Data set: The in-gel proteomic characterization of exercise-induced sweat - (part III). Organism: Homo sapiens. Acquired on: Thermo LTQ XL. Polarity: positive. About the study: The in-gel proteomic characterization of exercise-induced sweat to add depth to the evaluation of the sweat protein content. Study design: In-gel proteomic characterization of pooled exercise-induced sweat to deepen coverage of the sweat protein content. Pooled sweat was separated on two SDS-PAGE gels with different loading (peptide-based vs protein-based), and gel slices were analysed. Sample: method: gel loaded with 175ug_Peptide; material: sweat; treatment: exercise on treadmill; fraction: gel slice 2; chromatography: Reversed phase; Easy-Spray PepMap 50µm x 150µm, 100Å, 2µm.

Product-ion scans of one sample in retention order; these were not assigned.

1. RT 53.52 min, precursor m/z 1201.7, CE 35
strong (>30%): 1183.6
medium (5-30%): 1141.8 1182.5 1184.7 1171.6 1164.4 951.2 1170.2 1157.8 1045.6

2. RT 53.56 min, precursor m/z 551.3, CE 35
strong (>30%): 533.3 532.6 534.2 515.2 523.2
medium (5-30%): 457.1 531.1 423.1 437.2 507.1

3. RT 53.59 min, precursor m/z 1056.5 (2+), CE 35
strong (>30%): 1037.9 1295.8
medium (5-30%): 966.5 1038.9 1166.6 942.2 1024.7 1852.6 1010.1 1017.7

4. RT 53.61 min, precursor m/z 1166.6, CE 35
strong (>30%): 1148.7 1147.8 1102.5 1127.4 1149.6 726.2 1129.7 1145.1
medium (5-30%): 1138.6 655.2

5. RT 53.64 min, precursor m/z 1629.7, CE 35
strong (>30%): 1611.0 1598.7 1515.0 1612.3 1607.2 1217.7 1541.6
medium (5-30%): 898.7 1090.3 1597.7

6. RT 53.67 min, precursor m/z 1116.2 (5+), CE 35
strong (>30%): 1097.6 1103.2 1099.7 1098.6 1257.6 1096.3 1100.4 1094.0 958.6 1256.6

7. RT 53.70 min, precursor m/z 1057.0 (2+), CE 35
strong (>30%): 1038.6 1295.5 966.4 1166.6 1039.6 1296.7
medium (5-30%): 1036.1 1021.0 1020.4 865.4

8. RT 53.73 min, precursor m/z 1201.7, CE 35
strong (>30%): 1183.6
medium (5-30%): 1184.6 1149.3 1157.6 1141.7 1045.6 1166.7 1143.8 1154.6 1165.6

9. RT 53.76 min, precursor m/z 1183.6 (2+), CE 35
strong (>30%): 1313.7 1314.8
medium (5-30%): 1426.7 1165.6 1427.7 1640.5 1053.8 1166.6 1103.5 1525.9

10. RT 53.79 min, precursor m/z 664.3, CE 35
strong (>30%): 646.2 647.2 645.5 628.0
medium (5-30%): 636.4 619.3 620.2 644.0 604.9 551.7

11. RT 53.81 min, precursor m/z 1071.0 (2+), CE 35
strong (>30%): 1053.2 1052.4 1006.8 1436.7 1026.7 1055.2 1043.5
medium (5-30%): 1717.4 1323.6 1194.7

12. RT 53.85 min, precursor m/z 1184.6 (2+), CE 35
strong (>30%): 1313.7 1314.7 1426.6 1166.0 1427.8
medium (5-30%): 1053.5 1166.8 1035.4 1428.9 841.4

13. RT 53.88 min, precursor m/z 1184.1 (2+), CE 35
strong (>30%): 1313.7 1314.8 1426.9 1165.6
medium (5-30%): 1426.3 1053.3 1427.8 1166.4 1163.5 1161.7

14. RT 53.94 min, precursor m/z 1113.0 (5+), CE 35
strong (>30%): 1094.6 1053.2 1224.8 1093.9 1438.3 958.7 1258.6 1097.0 1202.4 1076.1

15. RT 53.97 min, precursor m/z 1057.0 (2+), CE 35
strong (>30%): 1038.8 1295.6 1166.7 1038.0 966.5 1039.7 1020.3 1296.8 1037.1
medium (5-30%): 967.7

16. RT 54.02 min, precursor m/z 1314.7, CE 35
strong (>30%): 1296.8 1297.9 785.7 914.7 1285.0 1295.7
medium (5-30%): 1289.0 753.5 967.6 768.2

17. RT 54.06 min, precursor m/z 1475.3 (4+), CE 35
strong (>30%): 1438.9 1455.9 1456.6 1869.9 1338.9 1458.3 1381.4 1457.4 1271.1 1367.6

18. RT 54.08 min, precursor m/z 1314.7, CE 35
strong (>30%): 1296.6 914.6 1297.6 785.5 1284.8
medium (5-30%): 1270.6 771.4 1295.3 1279.9 1294.3

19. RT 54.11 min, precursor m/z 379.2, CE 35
strong (>30%): 333.1 361.0
medium (5-30%): 362.1
weak (<5%): 379.0 358.9 360.2 343.0 335.3 334.6 338.1

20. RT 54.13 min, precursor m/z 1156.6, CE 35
strong (>30%): 1138.6 914.6 1137.7 1139.6 785.5 1119.9 1091.8 1140.3
medium (5-30%): 1041.8 1037.7

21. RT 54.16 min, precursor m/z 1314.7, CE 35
strong (>30%): 1296.9 785.5 1297.9 914.7 1295.9
medium (5-30%): 1278.0 1291.5 1284.6 1270.7 1255.0

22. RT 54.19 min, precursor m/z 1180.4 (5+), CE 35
strong (>30%): 1162.5 1272.5 1381.7 1431.5 1160.1 1158.9 1144.2 1161.9 1135.6 1163.6

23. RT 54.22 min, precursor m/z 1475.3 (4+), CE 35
strong (>30%): 1908.5 1828.4 1871.1 1448.6 1827.6 1909.2 1301.4 1442.0 1314.6 1576.3

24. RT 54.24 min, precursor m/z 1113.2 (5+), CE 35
strong (>30%): 1094.5 1053.1 1220.6 1095.3 958.8 1225.3 1344.6 1343.5 1281.6 1158.1

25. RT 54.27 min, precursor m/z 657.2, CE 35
strong (>30%): 639.2 638.4
medium (5-30%): 366.2 620.8 613.0 637.1 640.3 562.8 619.1 521.0

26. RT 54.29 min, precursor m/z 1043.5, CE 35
strong (>30%): 1025.5 1024.8 1024.1 1006.9
medium (5-30%): 1026.7 1023.0 785.6 914.7 929.0 1021.4

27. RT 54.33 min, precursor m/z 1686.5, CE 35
strong (>30%): 1667.4 1621.9 1669.2 1656.8 1431.9 1480.1 1641.6 1484.0
medium (5-30%): 1255.8 1650.3

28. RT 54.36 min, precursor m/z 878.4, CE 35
strong (>30%): 860.5 861.5 859.6 850.5 842.1
medium (5-30%): 765.3 833.4 832.1 764.3 761.3

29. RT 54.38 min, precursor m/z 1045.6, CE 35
strong (>30%): 1027.6 1026.8 1028.7 1008.9 1026.2
medium (5-30%): 1024.9 1001.6 998.7 1015.5 930.7

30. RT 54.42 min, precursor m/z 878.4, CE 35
strong (>30%): 860.4 861.4 765.4 850.5 859.5
medium (5-30%): 763.7 843.3 833.5 831.9 841.7
